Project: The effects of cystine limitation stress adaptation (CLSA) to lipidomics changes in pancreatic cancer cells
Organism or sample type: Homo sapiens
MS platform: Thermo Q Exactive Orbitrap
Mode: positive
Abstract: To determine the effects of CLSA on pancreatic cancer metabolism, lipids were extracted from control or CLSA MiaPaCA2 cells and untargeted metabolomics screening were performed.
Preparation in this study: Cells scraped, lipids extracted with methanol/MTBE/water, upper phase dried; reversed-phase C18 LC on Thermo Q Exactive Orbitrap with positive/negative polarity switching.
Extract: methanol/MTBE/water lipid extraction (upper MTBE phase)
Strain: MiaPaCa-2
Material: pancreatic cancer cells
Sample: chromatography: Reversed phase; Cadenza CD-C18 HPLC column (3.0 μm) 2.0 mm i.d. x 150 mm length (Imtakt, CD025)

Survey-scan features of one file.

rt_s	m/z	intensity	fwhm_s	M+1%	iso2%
887	764.544	3.6e6	19	56	-
887	852.554	1.5e6	11	-	-
887	480.405	9.5e5	8	-	-
887	698.512	7.9e5	11	-	-
887	304.248	6.5e5	83	-	-
887	331.231	4.2e5	37	-	-
890	790.560	1.6e6	11	54	-
890	548.343	6.6e5	60	-	-
890	428.301	4.0e5	48	-	-
890	212.212	3.3e5	34	-	-
892	288.217	2.0e6	176	-	-
892	318.264	4.7e5	60	-	-
892	424.291	4.4e5	30	-	-
895	260.186	9.1e5	306	-	-
897	702.507	1.4e6	11	28	-
899	792.575	5.2e6	11	54	13
899	528.499	4.2e6	11	-	-
899	444.405	3.4e6	11	-	-
899	486.452	2.1e6	11	-	-
899	818.591	2.1e6	30	-	-
899	514.483	1.7e6	11	-	-
899	500.468	1.5e6	11	-	-
899	159.194	6.8e5	296	-	-
899	814.558	3.6e5	17	-	-
903	319.231	3.5e5	45	-	-
903	236.149	3.3e5	27	-	-
906	506.457	2.9e6	8	-	-
906	464.410	2.0e6	12	-	-
906	188.228	5.3e5	22	-	-
906	564.440	5.3e5	11	-	-
906	286.274	4.0e5	25	-	-
909	534.452	5.4e6	12	33	-
909	506.421	4.2e6	12	32	-
909	520.437	3.4e6	12	44	-
909	750.564	3.2e6	12	37	-
909	592.470	1.7e6	11	-	-
909	416.264	9.5e5	249	-	-
909	748.549	7.9e5	23	73	-
909	504.317	7.3e5	113	-	-
909	493.408	3.7e5	14	-	-
911	448.327	8.0e5	78	-	-
911	430.280	7.4e5	138	-	-
911	180.138	7.3e5	217	-	-
911	356.279	6.4e5	44	-	-
911	384.275	6.1e5	14	-	-
911	376.197	5.5e5	75	-	-
911	477.326	5.3e5	29	-	-
911	323.189	5.0e5	33	-	-
911	333.247	4.7e5	98	-	-
911	451.361	4.5e5	11	-	-
911	578.354	4.5e5	28	-	-
911	500.322	3.9e5	33	-	-
911	450.234	3.8e5	23	-	-
911	314.269	3.4e5	11	-	-
914	792.575	4.1e6	11	55	-
914	798.563	1.4e6	14	-	-
914	819.594	1.3e6	25	-	-
914	463.310	1.1e6	179	-	-
914	774.565	8.3e5	24	54	-
914	802.595	7.5e5	21	72	-
914	334.259	5.0e5	61	-	-
914	422.239	4.5e5	42	-	-
917	502.338	6.5e5	81	-	-
917	800.579	6.1e5	41	-	-
917	164.144	4.6e5	66	-	-
917	454.265	4.2e5	42	-	-
917	154.142	3.8e5	112	-	-
917	338.181	3.8e5	14	-	-
917	202.144	3.4e5	30	-	-
920	828.554	2.4e6	14	57	-
920	302.233	1.3e6	279	-	-
920	276.181	9.3e5	24	-	-
920	403.289	7.9e5	57	-	-
920	197.201	7.7e5	175	-	-
920	507.336	3.5e5	86	-	-
920	179.107	3.3e5	11	-	-
923	752.522	1.8e6	13	37	-
923	504.354	9.0e5	113	-	-
923	450.307	8.2e5	176	-	-
923	366.249	5.8e5	87	-	-
923	416.374	5.8e5	11	-	-
923	280.163	3.9e5	93	-	-
925	187.225	5.8e6	451	-	-
925	332.243	1.9e6	179	-	-
925	493.320	4.6e5	18	-	-
925	606.385	4.3e5	18	-	-
925	444.332	3.8e5	25	-	-
925	424.291	3.7e5	45	-	-
925	190.107	3.6e5	170	-	-
928	566.455	1.6e6	10	-	-
928	854.569	1.5e6	10	52	-
928	216.196	7.7e5	90	-	-
928	182.191	5.6e5	76	-	-
928	562.483	5.2e5	18	-	-
928	419.238	4.3e5	27	-	-
928	213.204	4.3e5	18	-	-
928	538.359	4.2e5	54	-	-
928	165.091	4.2e5	12	-	-
928	195.123	3.8e5	16	-	-
930	686.182	1.0e6	10	-	-
